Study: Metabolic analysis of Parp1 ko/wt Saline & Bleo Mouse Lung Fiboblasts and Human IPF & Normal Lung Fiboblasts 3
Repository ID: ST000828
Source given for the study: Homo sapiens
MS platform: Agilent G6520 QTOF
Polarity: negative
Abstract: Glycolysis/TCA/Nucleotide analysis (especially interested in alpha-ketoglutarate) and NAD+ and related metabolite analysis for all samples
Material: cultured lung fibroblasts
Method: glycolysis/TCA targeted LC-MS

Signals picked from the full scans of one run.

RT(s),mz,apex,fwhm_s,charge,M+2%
1898,293.177,7.9e2,70,-,-
1898,481.964,7.5e2,38,-,-
1898,858.977,7.2e2,31,-,-
1900,1007.997,1.0e3,22,-,-
1900,423.087,7.3e2,24,-,-
1901,711.473,9.7e2,48,-,-
1901,417.073,8.0e2,16,-,-
1902,325.014,1.0e3,36,-,-
1902,726.512,7.2e2,18,-,-
1905,177.039,8.8e2,15,-,-
1905,357.933,7.8e2,29,-,-
1905,299.001,7.4e2,14,-,-
1905,999.014,7.4e2,33,-,-
1905,174.955,7.3e2,6,-,-
1906,1031.015,8.6e2,63,-,-
1906,305.019,8.3e2,49,-,-
1906,711.969,7.1e2,19,-,-
1907,728.991,1.0e3,4,-,-
1907,232.924,9.2e2,9,-,-
1908,423.092,7.2e2,21,-,-
1909,263.053,1.6e3,83,-,-
1909,209.067,8.9e2,27,-,-
1909,250.039,8.2e2,43,-,-
1911,706.990,1.2e3,8,-,-
1912,281.248,1.4e3,31,-,-
1912,305.249,7.7e2,9,-,-
1912,286.102,7.1e2,43,-,-
1913,174.990,8.7e2,11,-,-
1914,345.088,1.1e3,97,-,-
1914,138.019,7.5e2,13,-,-
1915,232.921,8.8e2,7,-,-
1916,417.073,8.4e2,39,-,-
1917,311.170,1.0e3,8,-,-
1918,274.050,1.2e3,17,-,-
1918,279.231,7.5e2,84,-,-
1919,171.101,1.2e3,69,-,-
1920,1008.008,1.0e3,7,-,-
1920,757.980,7.2e2,56,-,-
1921,999.026,8.8e2,11,-,-
1921,177.037,8.5e2,8,-,-
1924,121.033,1.2e3,10,-,-
1925,176.989,7.8e2,13,-,-
1927,235.178,9.5e2,17,-,-
1927,269.246,8.8e2,41,-,-
1927,151.050,7.6e2,7,-,-
1927,209.069,7.2e2,12,-,-
1928,129.091,9.7e2,29,-,-
1929,311.168,1.1e3,42,-,-
1929,725.510,9.4e2,7,-,-
1931,271.088,7.3e2,12,-,-
1933,250.038,7.2e2,22,-,-
1934,176.986,8.6e2,9,-,-
1936,173.958,7.4e2,23,-,-
1936,265.148,7.4e2,62,-,-
1937,261.058,2.7e3,6,-,-
1940,225.079,8.7e2,39,-,-
1940,339.033,7.6e2,14,-,-
1940,195.030,7.1e2,9,-,-
1942,262.059,8.4e2,28,-,-
1942,711.967,7.6e2,13,-,-
1943,725.498,1.0e3,10,-,-
1943,469.942,7.0e2,16,-,-
1944,112.985,7.3e2,38,-,-
1946,199.170,7.3e2,4,-,-
1948,281.248,1.6e3,40,-,-
1948,780.025,1.1e3,52,-,-
1948,978.975,9.3e2,18,-,-
1948,305.243,8.6e2,17,-,-
1948,151.051,8.5e2,21,-,-
1948,796.023,8.2e2,33,-,-
1948,192.957,7.1e2,9,-,-
1948,969.002,7.0e2,65,-,-
1950,121.033,1.1e3,8,-,-
1950,305.018,8.3e2,10,-,-
1951,209.069,7.5e2,9,-,-
1952,725.999,7.3e2,8,-,-
1953,176.043,2.2e3,26,-,-
1953,269.244,7.3e2,25,-,-
1954,723.486,1.1e3,39,-,-
1954,715.971,1.0e3,83,-,-
1954,250.039,9.2e2,15,-,-
1954,199.167,7.6e2,9,-,-
1954,196.902,7.4e2,60,-,-
1955,129.093,1.0e3,9,-,-
1956,176.895,9.0e2,63,-,-
1956,195.029,8.0e2,9,-,-
1957,713.488,7.0e2,48,1,-
1958,171.103,1.1e3,11,-,-
1959,253.219,1.3e3,8,-,-
1959,310.988,7.4e2,19,-,-
1959,211.062,7.1e2,28,-,-
1961,174.989,1.1e3,53,-,-
1962,176.990,9.5e2,6,-,-
1963,235.180,1.1e3,96,-,-
1963,232.924,1.0e3,47,-,-
1963,305.022,8.1e2,11,-,-
1963,828.987,7.0e2,55,-,-
1964,135.033,7.6e2,29,-,-
1964,325.012,7.4e2,12,-,-
1965,250.042,7.5e2,10,-,-
1966,271.084,9.8e2,61,-,-
1966,710.464,7.1e2,30,-,-
1967,128.034,1.7e3,270,-,-
1967,209.067,8.6e2,32,-,-
1967,711.478,8.0e2,47,-,-
1968,726.508,7.5e2,63,-,-
1969,345.088,9.3e2,30,-,-
1971,132.902,1.4e3,10,-,-
1971,199.167,7.5e2,11,-,-
1972,116.970,1.6e3,154,-,-
1975,712.485,7.4e2,50,-,-
1975,736.486,7.1e2,18,-,-
1976,1007.995,1.1e3,91,-,-
1976,223.020,8.5e2,62,-,-
1978,171.137,1.8e3,66,-,-
1978,757.974,8.3e2,27,-,-
1978,305.244,7.4e2,13,-,-
1979,978.978,9.1e2,19,-,-
1979,305.017,8.4e2,14,-,-
1979,999.013,7.4e2,42,-,-
1980,345.089,9.3e2,44,-,-
1980,113.020,7.6e2,18,-,-
1980,969.000,7.4e2,12,-,-
1982,281.248,1.7e3,51,-,-
1982,199.170,8.8e2,15,-,-
1983,176.044,2.1e3,107,-,-
1983,209.071,7.9e2,16,-,-
1985,305.022,7.6e2,14,-,-
1986,176.988,1.1e3,83,-,-
1987,195.904,1.0e3,16,-,-
1987,183.005,8.8e2,13,-,-
1987,299.001,8.4e2,19,-,-
1988,177.040,1.0e3,72,-,-
1990,325.011,9.3e2,10,-,-
1992,725.500,1.3e3,77,-,-
1993,417.072,8.4e2,77,-,-
1993,724.993,8.0e2,8,-,-
1994,152.931,8.0e2,4,-,-
1994,316.062,7.2e2,37,-,-
1997,130.089,7.6e2,48,-,-
1998,253.217,1.4e3,25,1,-
1998,796.020,1.3e3,33,-,-
1998,603.963,9.4e2,10,-,-
1998,150.934,8.2e2,26,-,-
1998,183.007,7.8e2,24,-,-
1998,469.944,7.4e2,31,-,-
1999,305.019,1.0e3,9,-,-
1999,199.171,9.4e2,9,-,-
1999,305.250,7.6e2,9,-,-
2001,151.052,8.1e2,10,-,-
2001,173.958,7.8e2,10,-,-
2003,263.052,1.8e3,23,-,-
2003,195.905,1.2e3,36,-,-
2005,152.933,9.0e2,8,-,-
2006,174.988,8.9e2,12,-,-
2008,274.051,1.4e3,115,-,-
2008,129.091,1.0e3,125,-,-
2009,177.042,8.9e2,4,-,-
2009,299.003,7.4e2,9,-,-
2010,232.924,9.6e2,39,-,-
2011,757.978,7.5e2,50,-,-
2013,684.601,7.1e2,52,-,-
2017,171.101,1.2e3,73,-,-
2019,726.510,7.3e2,24,-,-
2019,271.085,7.3e2,13,-,-
2019,316.061,7.1e2,14,-,-
2020,299.001,8.7e2,76,-,-
2020,262.064,7.2e2,43,-,-
2022,299.005,8.2e2,7,-,-
2022,884.006,8.1e2,87,-,-
2023,263.053,1.4e3,22,-,-
2023,469.942,8.2e2,13,-,-
2023,156.988,8.2e2,7,-,-
2023,347.009,7.8e2,12,-,-
2025,481.962,9.2e2,20,-,-
2025,209.069,7.9e2,32,-,-
2025,293.176,7.3e2,36,-,-
2025,151.052,7.1e2,37,-,-
2026,581.956,3.2e3,18,-,-
2026,728.994,2.2e3,30,-,-
2026,284.267,1.6e3,68,-,-
2026,253.217,1.3e3,31,-,-
2026,113.022,1.3e3,19,-,-
2026,897.020,1.1e3,30,-,-
2026,715.973,1.1e3,71,-,-
2026,593.974,9.1e2,20,-,-
2026,723.978,7.9e2,24,-,-
2028,305.247,8.7e2,41,-,-
2029,325.012,8.9e2,10,-,-
2029,305.020,8.6e2,16,-,-
2029,250.038,7.9e2,28,-,-
2030,856.983,1.3e3,12,-,-
2031,281.247,1.9e3,48,-,-
2031,969.001,8.4e2,36,-,-
2031,828.984,7.9e2,30,-,-
2031,347.015,7.1e2,6,-,-
2031,265.146,7.0e2,51,-,-
2032,210.930,1.2e3,48,-,-
2032,152.931,9.5e2,49,-,-
2033,423.085,7.1e2,9,-,-
2037,999.015,1.3e3,26,-,-
2037,1008.001,1.2e3,52,-,-
2037,235.179,1.0e3,4,-,-
2037,183.004,9.7e2,6,-,-
2037,713.486,7.2e2,40,-,-
2038,171.137,1.9e3,114,-,-
2038,269.246,9.2e2,58,-,-
2038,305.013,9.2e2,7,-,-
2038,305.245,8.2e2,13,-,-
2038,387.010,7.8e2,19,-,-
2040,284.266,1.8e3,21,-,-
2040,262.057,7.1e2,9,-,-
2042,211.064,7.0e2,14,-,-
2045,174.991,8.3e2,30,-,-
2045,345.084,7.1e2,8,-,-
2046,210.928,1.2e3,19,-,-
2046,176.987,9.9e2,67,-,-
2047,274.049,1.1e3,7,-,-
2047,286.099,7.9e2,9,-,-
2048,347.008,8.3e2,18,-,-
2049,271.086,9.7e2,22,-,-
2049,176.895,8.3e2,42,-,-
2049,325.014,7.5e2,28,-,-
2049,177.038,7.3e2,9,-,-
2050,1008.008,1.3e3,13,-,-
2051,121.032,1.2e3,15,-,-
2053,316.063,7.4e2,16,-,-
2055,724.490,8.6e2,8,2,-
2057,265.147,7.9e2,41,-,-
2059,311.168,8.8e2,41,-,-
2060,177.041,8.2e2,14,-,-
2060,174.954,7.7e2,27,-,-
2061,232.925,9.0e2,14,-,-
2061,469.943,8.0e2,11,-,-
2062,227.200,1.6e3,29,-,-
2062,345.088,1.1e3,55,-,-
2062,715.972,9.4e2,9,-,-
2062,250.982,8.6e2,11,-,-
2063,183.004,7.5e2,10,-,-
2066,210.931,9.6e2,22,-,-
2067,305.021,7.9e2,13,-,-
2069,232.921,7.7e2,11,-,-
2069,225.080,7.2e2,21,-,-
2070,177.037,7.9e2,8,-,-
2073,176.042,1.9e3,7,-,-
2073,605.992,1.5e3,9,-,-
2075,157.084,7.4e2,14,-,-
2076,195.905,1.0e3,34,-,-
2078,227.203,1.5e3,5,-,-
2079,176.893,8.2e2,6,-,-
2080,150.933,8.3e2,26,-,-
2081,757.982,8.6e2,13,-,-
2081,223.020,7.0e2,12,-,-
2083,269.246,8.3e2,25,-,-
2084,137.891,1.5e3,81,-,-
2084,209.066,9.1e2,14,-,-
2084,316.061,9.1e2,24,-,-
2086,225.077,7.5e2,12,-,-
2087,195.903,8.3e2,11,-,-
2088,262.064,7.9e2,14,-,-
2089,999.014,7.6e2,23,-,-
2091,176.991,7.4e2,10,-,-
2095,263.055,1.3e3,11,-,-
